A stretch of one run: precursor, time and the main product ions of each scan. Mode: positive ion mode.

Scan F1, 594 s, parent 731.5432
<15%: 124.9977	175.0706	177.1072	185.0799	243.1404	244.9665	252.1285	264.9928	299.1605	319.1934	340.9739	341.1750	343.1871	370.4450	374.2596	377.1735	377.4302	379.2735	413.2940	424.2668	509.0780	550.9016	551.4014	552.3990	558.3896	572.1876	577.4122	590.8979	615.9330	622.3626	695.4581	729.5817	731.5366
15-50%: 378.2703
>50%: 184.0727	377.2659

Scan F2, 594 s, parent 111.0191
<15%: 79.9978	83.9964	90.0059	92.9977	97.9997	100.0336	101.0118
15-50%: 78.9985	99.0115	100.0107	106.0152	109.0182	111.0211
>50%: 88.0026	97.0077

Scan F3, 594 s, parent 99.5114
15-50%: 74.9368	77.9973	97.0066
>50%: 83.9980	88.0031	91.0080	98.0073

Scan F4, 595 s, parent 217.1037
<15%: 94.0782	97.9900	119.0822	127.0937	133.9288	147.1099	149.0088	151.9409	164.9816	175.9671	179.9477	180.0927	185.0817	191.9686	198.1448	206.1222	207.1579
15-50%: 130.9974	197.1166
>50%: 217.1019

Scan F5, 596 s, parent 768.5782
<15%: 86.0942	95.0850	103.0484	117.0677	124.9974	185.0811	226.8983	239.0946	310.3120	341.2823	341.3103	345.2361	481.2891	489.4909	505.4010	517.5926	520.4422	531.1982	567.1884	570.2497	577.5081	624.5076	628.5452	629.5614	629.8952	640.0740	644.6597	652.3802	765.3392	765.4270	765.5166	765.5568	766.5809
15-50%: 627.5286	768.5850
>50%: 184.0720

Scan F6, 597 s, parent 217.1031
<15%: 83.0880	93.0677	131.0011	133.9348	133.9681	151.9419	163.8561	175.9114	175.9520	176.9509	177.0186	212.0599
>50%: 217.1045

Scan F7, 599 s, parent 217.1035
<15%: 104.9942	136.1745	151.9361	153.9391	163.9880	169.0027	177.0233	193.9708	206.1261	210.9804
15-50%: 133.9278	135.9256
>50%: 217.1031

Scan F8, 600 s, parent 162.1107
<15%: 114.9508	117.9776	122.0979	127.9803	143.9758
>50%: 162.1126

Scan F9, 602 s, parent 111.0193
<15%: 80.0070	98.9957	102.9552	106.0121	109.0184
15-50%: 78.9996	83.9965	87.0035	96.0087	98.0055
>50%: 88.0064	97.0088	99.0143	100.0107

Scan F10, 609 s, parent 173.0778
<15%: 125.9612	132.9276	156.8948
>50%: 173.0791

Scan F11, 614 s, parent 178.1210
<15%: 91.0516
>50%: 178.1222

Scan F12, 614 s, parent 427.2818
15-50%: 80.9481	81.0661	132.0096	144.0044	150.9852	166.1209	182.0341	189.0119	215.0507	219.0442	222.0187	255.0372	258.9575	289.2577	312.1299	326.1490	341.3512	347.3173	352.7478	358.9461	362.9469	368.2365	384.2720	385.1634	385.2381	398.7506	400.2478	411.3085	425.2047	425.2870	425.3265	425.7757
>50%: 85.0280	191.0014	315.1170	367.1968

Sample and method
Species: Mus musculus
Mass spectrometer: maXis
Run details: health: autism spectrum disorder model
Title: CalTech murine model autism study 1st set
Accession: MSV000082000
